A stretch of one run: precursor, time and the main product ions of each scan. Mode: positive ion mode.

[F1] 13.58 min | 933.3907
strong (>30%): 519.1896
medium (5-30%): 522.2552 521.2000 520.1937 437.1877 292.0951 251.1033 250.0813 233.8921 225.2438
weak (<5%): 590.2643 500.8685 438.1924 397.9245 335.1406 330.1783 327.6804 283.0804

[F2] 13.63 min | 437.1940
strong (>30%): 437.1970
medium (5-30%): 435.3219 435.0853 434.2583 421.3617 415.0050 398.2458 379.3083 377.9334 303.0495 287.1659 279.8670 258.2718 243.1758 235.0592 217.0449 152.1165 127.1506

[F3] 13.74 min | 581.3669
strong (>30%): 581.3661
medium (5-30%): 557.7876 367.2093
weak (<5%): 579.0749 565.3156 560.2870 559.2825 558.2798 510.8410 477.3112 417.6525 369.2120 368.2134 367.3629 260.9879 258.9373 237.1433 97.0785

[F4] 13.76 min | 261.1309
strong (>30%): 261.1298
medium (5-30%): 244.0350 242.8425 241.2046 198.0376 146.1762 122.1092 118.9215
weak (<5%): 192.9614

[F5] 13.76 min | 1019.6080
strong (>30%): 542.3200 483.2428
medium (5-30%): 1019.6121 720.9589 610.2891 544.3239 543.3182 540.8648 484.2435 478.3604 458.2348 338.2699 337.2755 335.7087 285.1994 148.9881 146.9852 85.0291

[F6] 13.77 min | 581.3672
strong (>30%): 581.3649
medium (5-30%): 367.2075
weak (<5%): 579.0601 560.2911 558.2866 557.7825 539.2093 477.3175 369.2146 368.2128 338.2773 295.0371 237.1477 104.1082

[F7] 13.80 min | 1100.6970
strong (>30%): 542.3216 483.2488
medium (5-30%): 946.0168 794.2160 543.3272 541.7141 520.3406 499.9478 484.2469 460.2773 410.2597 359.2567 338.2674 306.2776 263.2347 233.2598 184.0721 146.9832

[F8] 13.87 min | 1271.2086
strong (>30%): 1271.2042 647.0964 629.0841 611.0795
medium (5-30%): 649.1119 648.0949 646.0651 645.0812 630.0812 628.0720 627.0677 613.0840 577.0309 551.0391 542.3228 325.0223 293.0082 218.2137

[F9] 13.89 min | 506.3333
strong (>30%): 337.2703 184.0729 170.0561
medium (5-30%): 504.3390 375.3258 342.0138 338.2729 268.1062 236.1531 207.1815 177.0922 162.1115 161.1348 149.8250 142.0618 125.0986 124.9996 83.0150

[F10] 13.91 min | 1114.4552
strong (>30%): 568.2175
medium (5-30%): 570.2261 569.2213 331.1027
weak (<5%): 571.2235 332.1049

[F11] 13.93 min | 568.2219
strong (>30%): 568.2192
medium (5-30%): 331.1022 238.1224
weak (<5%): 565.7084 562.8906 550.2692 526.1223 518.9113 515.7470 397.1976 332.1081 289.1252 282.1589 239.1226 210.0495 181.0751 117.0689 110.0200

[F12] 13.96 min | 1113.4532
strong (>30%): 569.2248 568.2190 331.1016
medium (5-30%): 570.2258 332.1054 260.1024
weak (<5%): 444.8708 427.1962

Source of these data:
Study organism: Microbial and fungal isolates from lichen
Mass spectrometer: maXis
Preparation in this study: Agar plugs extracted with 4:1 ethyl acetate-methanol plus 0.1% TFA, sonicated, dried, resuspended in acetonitrile; UHPLC Kinetex C18 with water/acetonitrile formic acid gradient, maXis Q-TOF, ESI positive, data-dependent MS/MS.
Material: agar culture extract
Project: Lichen isolates
